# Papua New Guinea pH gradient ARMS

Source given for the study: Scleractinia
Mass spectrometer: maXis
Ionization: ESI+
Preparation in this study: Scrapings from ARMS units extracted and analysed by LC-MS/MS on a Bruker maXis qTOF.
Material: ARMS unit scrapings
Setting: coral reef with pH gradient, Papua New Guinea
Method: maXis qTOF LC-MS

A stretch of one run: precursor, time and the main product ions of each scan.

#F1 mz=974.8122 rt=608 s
M/Z	rel. int.
430.9161	1.00
498.8970	0.62
226.9518	0.56
566.8901	0.48
362.9317	0.34
634.8740	0.34
770.8506	0.27
244.9167	0.19
135.0047	0.17
702.8680	0.16
770.8970	0.16
158.9650	0.16
582.8976	0.16
567.9313	0.15

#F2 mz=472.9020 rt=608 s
M/Z	rel. int.
200.9521	1.00
158.9593	0.26
471.3229	0.25
129.9884	0.20
266.9645	0.19
470.3736	0.16
226.9527	0.16
268.9444	0.14
336.9254	0.12
132.9843	0.11
379.9105	0.10
470.2472	0.10
471.2620	0.10
407.1400	0.09

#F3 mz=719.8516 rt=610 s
M/Z	rel. int.
226.9511	1.00
294.9401	0.23
265.9613	0.16
586.4865	0.16
378.9164	0.16
310.9247	0.14
311.9348	0.12
311.0186	0.12
447.9007	0.12
347.2121	0.11
379.9261	0.11
608.8818	0.11
277.1860	0.10
327.1799	0.10

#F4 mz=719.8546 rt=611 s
M/Z	rel. int.
226.9523	1.00
430.9142	0.32
158.9637	0.31
200.9534	0.30
242.9197	0.29
651.2867	0.29
362.9288	0.27
336.9295	0.25
531.3442	0.22
586.4846	0.22
379.9179	0.19
308.9846	0.18
226.8291	0.18
242.0081	0.18

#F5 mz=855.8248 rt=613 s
M/Z	rel. int.
226.9525	1.00
447.9164	0.35
362.9189	0.30
430.9152	0.30
446.8950	0.29
582.8773	0.28
175.9558	0.24
651.2972	0.21
719.2827	0.16
469.9349	0.16
771.2924	0.16
786.5155	0.16
385.1915	0.15
401.9389	0.15

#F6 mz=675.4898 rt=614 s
M/Z	rel. int.
200.9529	1.00
675.4887	0.98
336.9295	0.74
226.9487	0.70
265.9626	0.46
404.9145	0.43
673.3835	0.31
337.9290	0.30
672.3597	0.26
549.3344	0.19
570.4400	0.18
514.8863	0.17
305.1801	0.16
107.9658	0.16

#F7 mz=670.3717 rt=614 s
M/Z	rel. int.
670.3696	1.00
226.9512	0.84
430.9153	0.51
158.9638	0.44
362.9249	0.42
142.9369	0.41
551.4285	0.39
129.9872	0.24
550.4201	0.23
667.3937	0.22
499.9072	0.22
393.2948	0.20
200.9490	0.19
475.0126	0.19

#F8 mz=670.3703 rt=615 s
M/Z	rel. int.
226.9511	1.00
670.3708	0.83
158.9621	0.30
362.9230	0.30
430.9121	0.25
265.9626	0.22
294.9390	0.21
551.4160	0.21
550.4280	0.18
228.9668	0.14
667.4269	0.14
446.9055	0.13
431.9118	0.13
365.2053	0.12

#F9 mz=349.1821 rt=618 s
M/Z	rel. int.
349.1821	1.00
117.0697	0.18
242.0471	0.16
230.0556	0.13
283.1115	0.10

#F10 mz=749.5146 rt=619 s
M/Z	rel. int.
749.5222	1.00
495.3018	0.11
200.9525	0.08
497.2958	0.07
270.9828	0.07
492.7350	0.06
295.9475	0.06
684.5101	0.05
262.7419	0.05
706.5208	0.05
232.9128	0.05
158.9668	0.05
103.0731	0.05
226.9489	0.05

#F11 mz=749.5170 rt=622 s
M/Z	rel. int.
749.5223	1.00
226.9465	0.30
336.9242	0.25
362.9318	0.22
352.9054	0.16
709.3919	0.16
496.2947	0.16
265.9581	0.15
381.0444	0.15
422.8788	0.15
310.9141	0.15
729.8069	0.14
261.1491	0.14
441.3080	0.13

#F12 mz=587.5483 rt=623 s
M/Z	rel. int.
226.9508	1.00
587.5483	0.93
200.9482	0.50
584.8891	0.24
142.9412	0.23
244.9761	0.23
175.9513	0.23
208.9500	0.23
265.9771	0.23
173.0908	0.21
213.8286	0.21
290.1336	0.19
320.8640	0.19
585.4523	0.18

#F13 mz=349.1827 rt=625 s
M/Z	rel. int.
214.0885	1.00
203.1516	0.82
292.1280	0.71
293.1732	0.64
347.2467	0.58
347.3357	0.26

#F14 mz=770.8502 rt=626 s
M/Z	rel. int.
226.9525	1.00
362.9298	0.46
430.9178	0.34
294.9426	0.16
431.9235	0.08
227.9567	0.07
158.9653	0.07
228.9508	0.06
498.9007	0.06
495.3110	0.06
524.8497	0.05
488.9197	0.04
568.9207	0.04
432.9276	0.04

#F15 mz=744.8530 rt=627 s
M/Z	rel. int.
472.9081	1.00
226.9540	0.49
469.9270	0.48
362.9319	0.46
336.9339	0.46
540.8867	0.39
697.4493	0.30
404.9251	0.27
401.9659	0.26
265.9739	0.25
473.8814	0.25
232.9141	0.24
270.9860	0.23
401.9244	0.22

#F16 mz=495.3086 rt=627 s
M/Z	rel. int.
158.9647	1.00
495.3139	0.89
226.9537	0.54
142.9376	0.51
352.2265	0.19
361.1911	0.16
144.9354	0.15
273.0375	0.14
135.1116	0.14
279.1852	0.14
415.3427	0.14
283.1162	0.13
359.1440	0.13
90.9752	0.12

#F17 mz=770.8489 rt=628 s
M/Z	rel. int.
226.9518	1.00
362.9275	0.98
294.9401	0.40
430.9130	0.32
158.9631	0.17
363.9259	0.12
227.9550	0.10
431.9167	0.10
498.9048	0.09
566.8880	0.08
312.2659	0.08
150.1245	0.07
635.3585	0.07
696.8306	0.06

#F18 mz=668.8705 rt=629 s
M/Z	rel. int.
226.9507	1.00
362.9277	0.58
430.9163	0.50
498.9078	0.35
566.9013	0.29
158.9642	0.28
566.8700	0.20
634.8759	0.19
294.9410	0.19
266.9596	0.19
139.0767	0.17
135.0020	0.16
150.1218	0.16
567.8939	0.15

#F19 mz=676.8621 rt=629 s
M/Z	rel. int.
232.9084	1.00
336.9271	0.69
472.9018	0.60
404.9146	0.44
265.9586	0.38
401.9310	0.38
362.9240	0.34
164.9196	0.33
200.9521	0.33
226.9482	0.26
210.9255	0.25
430.9189	0.22
233.0411	0.20
540.8917	0.18

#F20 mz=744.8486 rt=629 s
M/Z	rel. int.
472.8988	1.00
226.9503	0.78
540.8981	0.62
362.9261	0.49
404.9132	0.41
608.8843	0.37
300.8901	0.31
469.9211	0.30
401.9351	0.27
715.8442	0.26
336.9272	0.26
376.9746	0.24
507.1341	0.24
474.9443	0.21

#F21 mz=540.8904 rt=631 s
M/Z	rel. int.
200.9529	1.00
142.9372	0.64
226.9568	0.34
158.9650	0.24
339.1598	0.15
129.9902	0.15
133.9799	0.15
210.0849	0.14
538.2364	0.13
497.3946	0.13
202.9578	0.13
158.9865	0.13
268.9411	0.12
131.0315	0.12

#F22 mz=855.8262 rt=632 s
M/Z	rel. int.
226.9498	1.00
430.9146	0.47
362.9336	0.30
447.8978	0.28
582.8826	0.27
540.8981	0.24
158.9615	0.24
692.5400	0.23
669.4913	0.22
243.9426	0.21
441.2863	0.21
469.9101	0.21
309.0004	0.20
514.8937	0.20

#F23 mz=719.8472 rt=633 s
M/Z	rel. int.
158.9610	1.00
226.9533	0.83
242.9215	0.43
378.9121	0.34
362.9290	0.32
396.8912	0.28
239.9722	0.27
243.9374	0.27
312.9170	0.27
227.9564	0.27
129.9877	0.26
228.9942	0.26
650.4619	0.26
393.2847	0.26

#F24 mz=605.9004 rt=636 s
M/Z	rel. int.
265.9588	1.00
336.9250	0.87
226.9476	0.79
401.9363	0.46
200.9527	0.42
603.5309	0.28
362.9258	0.26
404.9111	0.25
164.9187	0.24
472.8945	0.24
266.9649	0.23
295.1734	0.17
603.4052	0.16
373.9380	0.16

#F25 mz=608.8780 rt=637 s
M/Z	rel. int.
200.9504	1.00
226.9490	0.32
197.9775	0.24
336.9283	0.19
158.9611	0.14
181.9481	0.13
129.9862	0.12
191.1019	0.11
249.1129	0.10
268.9445	0.10
302.2042	0.10
133.0270	0.10
606.3525	0.10
242.9259	0.10

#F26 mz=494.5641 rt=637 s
M/Z	rel. int.
494.5644	1.00
226.9498	0.26
179.0745	0.13
459.7899	0.11
173.0738	0.10
492.2913	0.09
158.9592	0.09
242.9383	0.08
249.1411	0.08
242.2905	0.08
106.9527	0.06
271.9374	0.06
424.9902	0.06
298.9229	0.06

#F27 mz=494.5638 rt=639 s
M/Z	rel. int.
494.5598	1.00
226.9492	0.10
118.0028	0.10
485.2319	0.08
158.9650	0.08
216.9487	0.08
256.2646	0.07
307.1008	0.07
357.1525	0.07
337.8051	0.06
381.3199	0.06
453.3797	0.06
361.1140	0.06
454.3630	0.05

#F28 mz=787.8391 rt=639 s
M/Z	rel. int.
226.9484	1.00
650.4350	0.59
158.9640	0.35
651.4375	0.23
174.9333	0.22
378.9038	0.22
279.3474	0.21
315.0547	0.21
379.9162	0.21
200.9533	0.19
784.5144	0.19
403.9616	0.18
294.9449	0.18
197.9711	0.17

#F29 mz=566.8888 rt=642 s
M/Z	rel. int.
226.9745	1.00
158.9797	0.39
227.9777	0.14
362.9635	0.08
90.9826	0.06
228.9721	0.03
158.2077	0.03
294.9677	0.03
311.3661	0.03
130.0008	0.03
295.9715	0.03
176.9919	0.03
310.3359	0.02
216.9460	0.02

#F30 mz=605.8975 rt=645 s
M/Z	rel. int.
226.9482	1.00
404.9112	0.70
200.9513	0.56
265.9588	0.39
336.9236	0.37
401.9395	0.29
158.9631	0.24
363.9258	0.19
270.9829	0.18
362.9185	0.18
279.0183	0.17
227.9453	0.17
446.8981	0.17
402.1398	0.17
